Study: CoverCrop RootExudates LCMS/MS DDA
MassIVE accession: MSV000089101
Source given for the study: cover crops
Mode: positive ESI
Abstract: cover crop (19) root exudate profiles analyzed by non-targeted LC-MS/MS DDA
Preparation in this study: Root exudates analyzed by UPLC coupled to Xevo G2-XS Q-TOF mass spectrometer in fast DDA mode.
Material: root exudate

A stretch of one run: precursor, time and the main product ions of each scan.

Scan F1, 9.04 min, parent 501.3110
142.121 (8), 153.075 (10), 188.037 (5), 206.045 (90), 206.053 (35), 207.045 (8), 210.925 (14), 227.178 (5), 241.196 (7), 260.964 (11), 268.071 (5), 270.181 (5), 296.296 (100), 297.309 (15), 321.074 (7), 329.221 (9), 342.354 (6), 363.331 (10), 364.338 (9), 374.317 (7), 378.124 (7), 379.105 (26), 379.121 (9), 415.237 (5), 419.104 (6), 442.210 (5), 461.156 (6), 461.282 (7)

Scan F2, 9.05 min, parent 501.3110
111.118 (5), 140.990 (7), 144.077 (5), 169.003 (5), 188.027 (5), 206.046 (69), 219.112 (5), 277.190 (11), 278.183 (5), 296.290 (62), 296.302 (100), 297.304 (19), 335.158 (6), 336.855 (8), 351.153 (6), 352.146 (5), 361.140 (8), 363.329 (36), 363.343 (40), 368.817 (6), 379.103 (55), 379.123 (8), 383.125 (9), 419.105 (7), 420.118 (6), 428.311 (6), 466.192 (6), 501.315 (23)

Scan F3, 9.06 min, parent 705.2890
189.159 (2), 220.162 (2), 250.017 (2), 295.240 (2), 306.846 (2), 314.060 (3), 321.927 (3), 344.221 (2), 359.195 (2), 361.169 (2), 391.181 (3), 398.208 (2), 417.483 (2), 421.197 (2), 453.705 (2), 583.807 (2), 617.823 (3), 623.330 (2), 623.944 (2), 623.992 (2), 659.022 (2), 670.354 (2), 670.410 (2), 685.418 (3), 696.348 (2), 705.297 (100)

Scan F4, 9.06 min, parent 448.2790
107.094 (7), 174.109 (6), 181.081 (6), 185.998 (4), 211.156 (6), 218.167 (5), 234.140 (4), 247.095 (4), 250.184 (7), 264.075 (4), 280.111 (4), 289.161 (4), 292.258 (5), 301.241 (4), 316.792 (4), 320.198 (6), 338.195 (4), 349.134 (5), 349.224 (5), 350.342 (5), 366.297 (7), 367.154 (100), 392.264 (8), 403.131 (4), 407.137 (5), 407.203 (6), 412.310 (7), 431.279 (6)

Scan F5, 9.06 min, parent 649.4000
93.060 (64), 99.050 (73), 200.060 (47), 225.090 (100), 254.219 (56), 271.011 (49), 305.167 (91), 345.165 (49), 353.677 (51), 383.183 (93), 418.338 (51), 437.197 (47), 457.532 (49), 467.773 (56), 481.115 (47), 492.757 (58), 526.069 (71), 526.952 (49), 573.427 (49), 573.820 (44), 589.641 (44), 609.303 (47), 611.397 (51), 619.325 (44), 624.357 (58), 631.222 (62), 640.771 (53), 641.381 (44)

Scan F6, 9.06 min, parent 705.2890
103.081 (4), 132.112 (3), 199.121 (3), 205.175 (5), 214.923 (3), 335.040 (3), 345.266 (3), 358.170 (2), 367.155 (4), 367.168 (9), 368.162 (3), 368.272 (4), 373.157 (4), 422.087 (3), 441.197 (2), 444.833 (3), 453.127 (7), 522.453 (2), 530.395 (4), 537.110 (17), 556.204 (6), 582.837 (2), 602.459 (5), 604.050 (3), 622.980 (3), 645.422 (2), 670.345 (2), 705.298 (100)

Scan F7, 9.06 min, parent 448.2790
80.954 (5), 95.053 (8), 111.046 (5), 166.133 (7), 185.100 (7), 191.913 (6), 198.969 (12), 204.103 (7), 204.135 (6), 295.207 (8), 317.209 (6), 321.166 (16), 331.197 (6), 343.295 (6), 347.294 (7), 349.157 (10), 361.134 (6), 361.173 (8), 367.149 (100), 367.163 (59), 368.155 (7), 374.370 (6), 403.283 (6), 404.297 (5), 421.227 (6), 430.325 (6), 431.324 (10), 448.282 (27)

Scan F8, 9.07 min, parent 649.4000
172.102 (68), 179.112 (58), 276.031 (90), 329.055 (74), 343.153 (53), 343.216 (61), 375.143 (61), 389.206 (82), 398.772 (63), 419.097 (55), 451.410 (55), 454.743 (53), 478.866 (53), 488.080 (53), 493.178 (76), 495.215 (55), 511.160 (58), 545.741 (87), 546.835 (63), 557.248 (68), 561.058 (61), 563.278 (90), 567.004 (53), 572.276 (58), 583.264 (53), 589.285 (58), 609.333 (100), 610.259 (66)

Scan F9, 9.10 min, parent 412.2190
83.010 (13), 100.041 (30), 100.077 (20), 137.144 (17), 143.054 (21), 147.085 (13), 149.021 (60), 153.068 (19), 159.042 (17), 189.055 (100), 207.052 (13), 207.068 (34), 239.144 (14), 281.037 (13), 283.113 (13), 287.180 (17), 289.823 (16), 297.029 (13), 297.042 (20), 354.996 (18), 355.078 (25), 355.089 (15), 355.223 (21), 371.172 (67), 371.210 (22), 371.231 (48), 372.211 (15), 377.322 (17)

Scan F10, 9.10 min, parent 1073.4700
367.144 (10), 606.149 (12), 644.168 (8), 647.318 (10), 759.274 (8), 761.299 (13), 812.400 (8), 815.339 (9), 815.423 (9), 873.995 (8), 879.209 (8), 913.358 (10), 918.347 (10), 940.133 (14), 946.521 (8), 977.407 (8), 997.017 (9), 1028.085 (8), 1029.135 (8), 1030.805 (11), 1050.605 (10), 1073.468 (100)

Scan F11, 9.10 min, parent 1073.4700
319.226 (43), 551.259 (100), 714.269 (33), 812.932 (36), 817.314 (47), 822.326 (36), 858.186 (45), 874.978 (36), 940.006 (31), 950.981 (33), 972.123 (41), 1019.468 (36), 1032.980 (34), 1034.310 (34), 1056.656 (31), 1067.467 (50)

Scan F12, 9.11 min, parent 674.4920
99.083 (21), 115.074 (18), 117.091 (100), 145.088 (8), 157.119 (8), 159.141 (7), 175.129 (91), 175.141 (68), 233.120 (8), 233.171 (8), 233.181 (7), 234.164 (8), 275.097 (15), 304.202 (10), 351.122 (7), 358.245 (7), 363.113 (10), 374.092 (8), 377.257 (8), 393.010 (7), 435.090 (9), 442.191 (7), 541.777 (7), 546.769 (10), 592.103 (10), 611.312 (8), 635.167 (7), 641.710 (13)

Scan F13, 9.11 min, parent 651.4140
89.061 (29), 107.045 (38), 149.026 (29), 207.074 (31), 233.974 (29), 292.109 (50), 310.212 (31), 316.295 (40), 337.236 (34), 341.189 (32), 363.159 (32), 403.319 (38), 417.058 (38), 444.093 (35), 482.990 (44), 487.346 (56), 489.185 (31), 505.247 (37), 521.369 (44), 530.785 (50), 535.100 (29), 569.042 (29), 609.290 (29), 611.195 (41), 612.081 (29), 624.299 (51), 634.384 (41), 634.401 (100)

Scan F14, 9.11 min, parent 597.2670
110.038 (35), 123.039 (15), 146.061 (15), 188.115 (22), 210.087 (100), 210.100 (15), 279.096 (12), 302.073 (10), 309.129 (42), 310.146 (15), 311.158 (18), 319.150 (10), 319.224 (19), 331.268 (12), 341.143 (13), 345.169 (11), 365.328 (11), 405.170 (11), 463.977 (30), 474.955 (11), 486.146 (10), 498.282 (10), 513.343 (12), 563.355 (10), 567.775 (10), 569.277 (15), 579.292 (10), 580.382 (24)

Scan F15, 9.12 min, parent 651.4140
64.982 (4), 219.075 (4), 225.116 (5), 248.159 (4), 268.073 (4), 333.212 (5), 335.208 (13), 337.106 (4), 343.223 (5), 365.093 (10), 376.274 (4), 402.196 (4), 417.501 (5), 421.247 (4), 449.135 (6), 468.247 (5), 473.807 (4), 483.794 (4), 535.192 (4), 549.068 (7), 550.301 (4), 580.304 (11), 582.962 (6), 595.838 (6), 611.110 (4), 633.472 (5), 633.493 (5), 651.424 (100)

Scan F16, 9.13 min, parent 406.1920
84.079 (47), 105.077 (69), 144.140 (40), 153.057 (62), 156.818 (49), 164.140 (56), 181.041 (44), 199.002 (64), 205.127 (56), 207.182 (53), 219.115 (49), 220.123 (91), 235.896 (53), 248.186 (42), 256.169 (44), 266.149 (44), 269.078 (47), 273.246 (42), 280.302 (42), 306.158 (47), 318.193 (42), 319.199 (44), 325.144 (44), 349.227 (56), 351.177 (44), 365.222 (44), 366.026 (44), 406.192 (100)

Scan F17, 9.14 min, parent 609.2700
160.073 (36), 207.078 (41), 207.098 (72), 210.090 (67), 244.172 (71), 269.123 (34), 302.087 (34), 318.178 (43), 331.217 (34), 355.074 (100), 367.157 (41), 374.181 (38), 404.904 (48), 413.124 (38), 421.230 (47), 426.232 (36), 443.290 (34), 467.760 (36), 474.742 (40), 478.333 (47), 521.332 (34), 533.152 (36), 548.396 (48), 557.796 (34), 566.320 (34), 593.197 (36), 595.637 (48), 599.793 (50)

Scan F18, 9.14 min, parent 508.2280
93.072 (19), 194.113 (44), 205.092 (21), 218.124 (22), 245.100 (24), 249.104 (25), 251.233 (100), 256.070 (20), 315.023 (58), 320.131 (37), 330.165 (22), 336.076 (20), 343.175 (19), 353.211 (25), 357.149 (19), 363.760 (19), 371.085 (50), 384.977 (19), 410.378 (22), 435.159 (32), 447.254 (20), 467.149 (20), 467.236 (20), 468.229 (20), 468.304 (22), 487.228 (24), 490.227 (27), 490.320 (24)

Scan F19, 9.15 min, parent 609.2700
104.110 (44), 113.102 (54), 131.075 (54), 137.059 (40), 228.148 (54), 263.139 (69), 270.143 (81), 289.169 (100), 291.001 (42), 304.192 (44), 309.130 (52), 311.253 (40), 321.134 (56), 322.035 (85), 329.179 (63), 343.162 (46), 355.082 (46), 368.932 (50), 373.123 (40), 376.191 (71), 414.312 (40), 433.222 (96), 493.724 (40), 506.179 (62), 509.241 (46), 510.293 (69), 569.319 (58), 581.403 (85)

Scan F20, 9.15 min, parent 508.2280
131.089 (40), 150.070 (45), 171.090 (40), 194.103 (40), 194.126 (75), 196.112 (55), 222.180 (100), 224.083 (52), 229.054 (62), 231.191 (92), 235.134 (40), 240.997 (37), 256.202 (55), 286.185 (40), 289.140 (35), 336.168 (40), 372.243 (35), 396.151 (48), 419.222 (43), 427.121 (58), 428.135 (43), 435.326 (68), 436.381 (35), 437.268 (57), 468.198 (73), 468.266 (40), 490.303 (42), 490.325 (58)

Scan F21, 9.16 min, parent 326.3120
56.963 (7), 84.082 (8), 93.074 (9), 94.077 (15), 100.109 (6), 102.091 (100), 102.097 (50), 103.105 (15), 120.083 (10), 138.998 (6), 155.087 (6), 157.014 (6), 160.987 (7), 178.156 (6), 181.873 (8), 193.105 (7), 215.027 (6), 221.103 (13), 222.084 (10), 226.888 (26), 239.092 (6), 268.005 (7), 272.207 (11), 273.204 (19), 284.077 (6), 285.101 (11), 286.112 (7), 310.316 (7)

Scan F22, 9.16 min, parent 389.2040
100.080 (33), 123.020 (31), 137.059 (35), 149.055 (35), 209.138 (45), 211.140 (31), 220.871 (36), 220.888 (36), 223.150 (74), 227.168 (33), 229.084 (33), 231.103 (62), 236.030 (100), 239.104 (40), 242.099 (31), 260.206 (38), 261.152 (41), 263.149 (38), 283.231 (35), 306.052 (40), 314.025 (31), 327.223 (48), 330.126 (31), 330.173 (41), 372.160 (100)

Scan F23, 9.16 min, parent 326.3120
82.946 (4), 102.091 (100), 103.094 (4), 116.982 (4), 121.092 (4), 134.977 (6), 138.133 (8), 152.110 (5), 152.148 (4), 153.026 (5), 169.155 (9), 177.125 (4), 180.866 (8), 181.127 (4), 184.173 (11), 194.152 (5), 198.147 (4), 207.080 (4), 209.187 (6), 244.216 (4), 257.158 (4), 272.209 (5), 273.209 (4), 281.070 (4), 281.171 (13), 285.104 (11), 285.118 (8), 285.177 (4)

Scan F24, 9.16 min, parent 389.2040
81.962 (37), 100.082 (37), 107.049 (37), 116.110 (37), 121.033 (37), 145.105 (59), 147.063 (33), 159.119 (55), 192.109 (33), 219.143 (52), 224.851 (37), 225.080 (68), 239.090 (33), 259.084 (39), 263.200 (33), 265.137 (37), 266.156 (37), 279.159 (35), 307.210 (33), 321.184 (83), 321.702 (35), 329.260 (39), 341.049 (37), 345.233 (35), 349.184 (44), 349.193 (100), 349.243 (42), 372.253 (37)

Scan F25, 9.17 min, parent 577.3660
117.959 (25), 119.045 (26), 164.923 (25), 205.118 (28), 254.140 (25), 277.160 (31), 293.192 (100), 294.090 (36), 301.074 (35), 301.095 (73), 306.205 (27), 357.199 (31), 363.147 (35), 372.051 (26), 412.474 (35), 425.212 (25), 439.221 (26), 439.259 (53), 440.503 (35), 448.927 (25), 454.962 (37), 483.237 (30), 493.353 (32), 495.083 (36), 495.893 (27), 560.294 (26), 574.283 (37), 577.366 (84)

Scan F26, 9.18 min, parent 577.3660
140.057 (62), 141.032 (54), 165.135 (85), 242.202 (67), 244.153 (51), 274.162 (51), 306.191 (69), 314.867 (46), 323.177 (62), 328.245 (51), 328.267 (72), 333.261 (49), 358.706 (46), 367.141 (46), 380.313 (79), 417.746 (56), 431.138 (67), 444.019 (62), 455.257 (72), 459.200 (49), 503.753 (46), 503.815 (100), 517.226 (67), 518.265 (54), 519.167 (49), 520.160 (51), 533.266 (54), 542.292 (62)

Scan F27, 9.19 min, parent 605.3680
100.113 (25), 112.121 (26), 155.066 (21), 167.062 (22), 200.170 (18), 216.129 (20), 223.123 (24), 271.163 (32), 305.174 (18), 327.162 (21), 333.097 (18), 401.197 (21), 405.219 (18), 433.233 (47), 440.413 (27), 462.780 (39), 463.192 (18), 464.358 (20), 465.244 (100), 468.273 (27), 470.323 (29), 486.151 (21), 497.288 (72), 501.177 (22), 523.265 (29), 528.996 (25), 546.990 (18), 587.460 (30)

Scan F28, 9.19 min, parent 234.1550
55.053 (4), 83.085 (5), 91.053 (11), 91.062 (15), 93.073 (6), 96.045 (100), 109.051 (9), 109.104 (5), 110.062 (5), 117.046 (4), 122.091 (7), 124.090 (5), 124.097 (11), 124.973 (6), 135.021 (5), 135.083 (4), 148.084 (4), 152.107 (9), 153.118 (6), 164.082 (7), 175.104 (4), 175.121 (12), 178.073 (9), 179.109 (7), 190.158 (5), 193.099 (10), 205.104 (6), 207.111 (6)

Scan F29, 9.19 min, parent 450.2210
96.963 (33), 110.043 (39), 121.118 (96), 122.067 (49), 138.950 (52), 141.055 (36), 144.987 (62), 183.065 (77), 199.100 (43), 199.929 (30), 225.076 (33), 228.149 (38), 251.059 (70), 271.122 (35), 299.718 (30), 308.175 (32), 321.176 (43), 328.165 (46), 333.149 (45), 334.314 (38), 350.134 (36), 351.163 (36), 352.082 (100), 367.990 (39), 409.229 (68), 433.229 (54), 433.337 (35), 441.807 (35)

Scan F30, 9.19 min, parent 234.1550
69.051 (6), 71.090 (5), 83.062 (6), 93.067 (5), 96.045 (100), 97.049 (7), 110.057 (5), 110.062 (7), 117.035 (7), 124.086 (10), 132.086 (6), 135.118 (6), 148.091 (23), 151.049 (5), 152.109 (54), 156.090 (5), 156.096 (6), 175.111 (7), 175.122 (5), 176.147 (7), 178.075 (9), 179.084 (5), 188.117 (6), 192.095 (6), 193.104 (12), 193.124 (7), 206.109 (6), 218.167 (7)

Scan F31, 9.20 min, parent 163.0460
77.040 (63), 79.053 (10), 91.049 (12), 105.036 (100), 105.070 (6), 106.040 (6), 108.082 (8), 128.074 (15), 131.047 (12), 133.062 (5), 134.061 (11), 148.054 (10), 163.044 (5)

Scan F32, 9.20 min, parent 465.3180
107.970 (4), 127.110 (5), 196.139 (9), 221.128 (4), 230.123 (9), 237.228 (4), 262.092 (4), 278.173 (4), 281.188 (11), 285.155 (4), 289.174 (4), 299.203 (4), 354.142 (7), 357.154 (7), 366.207 (3), 381.175 (4), 383.150 (6), 388.278 (4), 393.346 (4), 405.307 (7), 406.304 (9), 418.341 (100), 419.338 (12), 419.359 (4), 425.135 (4), 425.176 (13), 425.300 (4), 426.184 (4)

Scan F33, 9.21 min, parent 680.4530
112.116 (17), 135.079 (16), 184.070 (10), 241.061 (16), 281.138 (9), 306.847 (13), 310.930 (13), 333.208 (12), 346.127 (8), 355.073 (9), 361.164 (9), 365.125 (9), 367.144 (10), 380.188 (9), 386.677 (10), 393.122 (9), 412.159 (9), 428.252 (8), 449.228 (9), 472.307 (9), 558.801 (36), 562.147 (24), 599.345 (9), 621.342 (12), 639.355 (22), 664.354 (14), 664.432 (9), 680.458 (100)

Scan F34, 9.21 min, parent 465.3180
112.080 (5), 124.080 (18), 133.108 (8), 159.126 (9), 196.132 (5), 198.132 (10), 222.119 (8), 247.177 (5), 263.179 (5), 274.083 (5), 281.190 (12), 281.202 (8), 304.872 (5), 322.196 (12), 323.171 (10), 332.667 (12), 338.171 (12), 345.206 (6), 375.391 (7), 393.160 (9), 402.240 (5), 405.313 (14), 405.324 (7), 408.249 (6), 418.337 (100), 419.340 (11), 419.351 (19), 424.233 (6)

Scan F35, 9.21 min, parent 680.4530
181.094 (7), 207.074 (15), 218.045 (9), 243.163 (11), 281.141 (8), 300.049 (7), 323.146 (7), 323.663 (16), 334.263 (7), 358.087 (12), 399.086 (7), 438.786 (16), 444.288 (11), 484.302 (8), 512.240 (7), 516.180 (8), 545.743 (9), 563.324 (37), 577.449 (9), 587.867 (11), 599.013 (8), 621.323 (11), 626.885 (8), 639.334 (10), 639.390 (7), 663.326 (8), 678.386 (16), 680.453 (100)

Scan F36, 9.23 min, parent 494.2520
188.070 (47), 215.061 (67), 224.236 (31), 273.153 (33), 327.164 (69), 327.180 (28), 328.007 (33), 335.135 (50), 335.672 (49), 341.048 (28), 344.311 (29), 349.233 (35), 351.244 (39), 355.202 (88), 371.104 (57), 381.167 (28), 386.169 (46), 396.288 (31), 397.187 (28), 408.178 (38), 412.134 (57), 452.227 (35), 454.217 (33), 454.275 (100), 454.297 (35), 455.148 (42), 458.191 (53), 494.247 (39)

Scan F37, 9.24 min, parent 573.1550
97.082 (28), 125.097 (63), 179.082 (30), 196.219 (58), 206.165 (52), 223.131 (30), 248.991 (34), 259.038 (30), 280.093 (27), 292.163 (44), 295.058 (30), 305.110 (38), 310.189 (41), 319.223 (72), 342.108 (30), 349.200 (28), 353.198 (42), 357.150 (34), 365.125 (30), 390.150 (31), 412.964 (31), 427.173 (51), 433.314 (44), 453.283 (31), 473.254 (100), 479.260 (28), 516.562 (49), 527.346 (28)

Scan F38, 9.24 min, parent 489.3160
79.051 (42), 100.112 (39), 182.117 (29), 188.074 (39), 196.176 (33), 207.064 (49), 231.092 (29), 271.100 (28), 277.044 (28), 284.228 (28), 297.044 (47), 321.251 (36), 323.196 (39), 337.037 (36), 361.170 (32), 366.097 (36), 366.154 (28), 385.109 (28), 389.225 (31), 405.189 (29), 407.128 (85), 407.138 (41), 408.130 (100), 408.145 (35), 427.322 (29), 444.361 (46), 449.223 (43), 450.068 (47)

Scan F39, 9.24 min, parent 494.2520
88.019 (21), 117.027 (21), 175.989 (20), 225.149 (26), 232.096 (23), 249.088 (21), 268.170 (33), 278.007 (21), 320.139 (24), 322.169 (25), 332.168 (27), 348.240 (53), 367.154 (23), 371.099 (26), 382.179 (50), 412.122 (100), 413.120 (47), 418.130 (29), 441.223 (20), 441.255 (26), 444.234 (26), 450.097 (29), 453.207 (24), 453.242 (50), 454.271 (42), 454.285 (26), 459.228 (30), 467.239 (20)

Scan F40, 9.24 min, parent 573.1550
87.050 (56), 117.095 (51), 193.096 (38), 195.124 (35), 236.089 (29), 246.105 (100), 283.263 (30), 315.104 (36), 315.117 (39), 329.123 (70), 358.208 (47), 363.197 (32), 386.065 (42), 389.224 (67), 393.239 (33), 393.286 (35), 407.711 (33), 409.180 (38), 428.369 (32), 453.123 (36), 487.127 (36), 488.209 (50), 529.304 (30), 531.365 (33), 532.159 (32), 533.260 (30), 536.351 (33), 556.329 (88)

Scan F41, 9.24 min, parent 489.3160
107.083 (15), 111.079 (12), 164.084 (12), 194.039 (14), 217.120 (12), 257.058 (29), 265.099 (13), 278.181 (20), 279.233 (17), 335.218 (12), 363.212 (24), 366.156 (12), 367.152 (15), 369.171 (15), 407.129 (16), 407.152 (15), 408.135 (100), 408.178 (12), 409.090 (12), 431.178 (12), 431.227 (12), 445.247 (14), 454.305 (12), 455.288 (14), 455.319 (17), 462.275 (13), 481.549 (12), 489.320 (61)

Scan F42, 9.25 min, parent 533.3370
96.082 (32), 139.095 (53), 207.072 (32), 220.105 (35), 252.101 (29), 299.227 (81), 329.141 (32), 348.184 (31), 357.143 (35), 358.236 (28), 359.284 (29), 360.074 (28), 364.132 (47), 366.719 (31), 411.094 (62), 416.484 (31), 441.280 (31), 452.132 (43), 453.900 (31), 479.240 (41), 488.089 (47), 488.233 (35), 493.158 (100), 494.158 (38), 515.472 (29), 524.223 (53), 525.163 (53), 526.471 (34)

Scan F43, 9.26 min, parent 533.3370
127.064 (30), 133.078 (24), 133.087 (25), 133.093 (47), 152.106 (24), 198.134 (26), 222.149 (24), 228.143 (24), 249.165 (30), 278.176 (100), 279.936 (25), 306.910 (29), 356.814 (30), 357.155 (50), 387.843 (30), 410.140 (42), 411.104 (49), 411.143 (51), 412.122 (44), 415.844 (40), 428.146 (48), 449.177 (32), 451.197 (26), 456.777 (40), 471.359 (25), 478.757 (26), 492.286 (37), 493.191 (26)

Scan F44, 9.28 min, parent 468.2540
85.050 (67), 95.092 (86), 125.063 (69), 127.134 (45), 131.072 (41), 159.117 (49), 197.154 (43), 199.047 (51), 201.091 (47), 204.152 (41), 210.179 (39), 225.996 (39), 239.147 (82), 239.236 (59), 241.237 (53), 271.104 (41), 321.159 (49), 324.101 (63), 330.216 (43), 333.264 (53), 361.229 (100), 368.262 (43), 382.234 (49), 384.246 (49), 410.236 (41), 424.285 (90), 425.270 (47), 431.262 (41)

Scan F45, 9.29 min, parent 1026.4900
196.859 (5), 207.076 (6), 309.206 (3), 357.149 (3), 414.149 (6), 459.234 (5), 687.278 (5), 692.298 (8), 692.324 (10), 694.854 (3), 707.276 (3), 714.317 (7), 738.686 (7), 771.009 (4), 780.705 (5), 803.138 (3), 869.905 (4), 877.326 (5), 899.003 (8), 901.120 (4), 922.130 (3), 945.124 (9), 945.983 (4), 981.493 (3), 985.106 (4), 1008.207 (4), 1018.478 (4), 1026.489 (100)

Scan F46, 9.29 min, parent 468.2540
105.062 (19), 121.100 (38), 130.040 (35), 155.080 (18), 204.121 (44), 229.118 (35), 229.127 (41), 229.273 (21), 255.207 (18), 257.117 (100), 275.160 (18), 300.203 (52), 307.087 (20), 317.192 (20), 326.165 (18), 339.729 (27), 375.297 (19), 379.164 (19), 379.174 (25), 387.064 (23), 387.160 (23), 391.276 (82), 427.192 (33), 427.258 (38), 428.250 (19), 433.307 (25), 451.173 (20), 468.248 (76)

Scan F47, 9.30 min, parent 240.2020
85.068 (3), 88.075 (8), 88.081 (12), 89.082 (2), 95.086 (3), 102.093 (17), 129.077 (2), 149.073 (3), 158.155 (100), 159.158 (5), 213.157 (2)

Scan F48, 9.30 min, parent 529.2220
223.140 (53), 248.054 (47), 262.161 (53), 271.174 (100), 278.150 (49), 281.247 (53), 323.102 (47), 331.151 (60), 341.174 (49), 350.180 (47), 355.090 (60), 357.155 (87), 358.149 (80), 359.145 (49), 363.149 (56), 403.214 (47), 405.191 (44), 406.171 (56), 424.831 (47), 433.356 (53), 467.211 (44), 469.264 (53), 478.726 (44), 484.197 (53), 489.215 (53), 489.268 (44), 502.063 (47), 512.362 (44)

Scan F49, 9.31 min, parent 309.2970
81.073 (37), 84.072 (29), 90.061 (32), 105.071 (28), 109.106 (32), 123.081 (28), 125.039 (28), 132.075 (34), 145.098 (28), 146.094 (29), 155.008 (26), 159.081 (28), 162.130 (28), 181.058 (37), 182.098 (26), 183.092 (28), 192.025 (35), 219.142 (26), 223.100 (29), 223.118 (100), 238.099 (40), 245.226 (34), 253.068 (37), 268.305 (44), 275.106 (40), 281.218 (40), 291.156 (44), 295.092 (50)

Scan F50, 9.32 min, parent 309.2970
71.088 (35), 100.038 (39), 105.036 (35), 111.977 (52), 116.068 (37), 123.121 (37), 152.136 (39), 154.084 (33), 156.887 (52), 161.134 (43), 169.082 (43), 187.026 (67), 193.096 (44), 198.011 (39), 222.133 (61), 230.105 (37), 233.034 (48), 240.126 (57), 246.122 (44), 250.903 (48), 251.103 (48), 266.106 (56), 281.137 (52), 285.103 (43), 292.163 (37), 292.183 (100), 292.210 (35), 295.131 (37)

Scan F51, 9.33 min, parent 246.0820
79.055 (14), 115.055 (12), 117.067 (10), 124.083 (29), 124.091 (95), 145.065 (50), 145.097 (8), 146.058 (10), 146.063 (16), 146.072 (9), 146.080 (12), 148.081 (8), 159.088 (12), 160.081 (15), 171.082 (13), 172.079 (10), 173.137 (11), 186.086 (24), 186.093 (66), 187.096 (100), 187.106 (85), 188.096 (13), 188.109 (11), 189.026 (8), 216.095 (15), 230.109 (8), 231.856 (10), 232.100 (76)
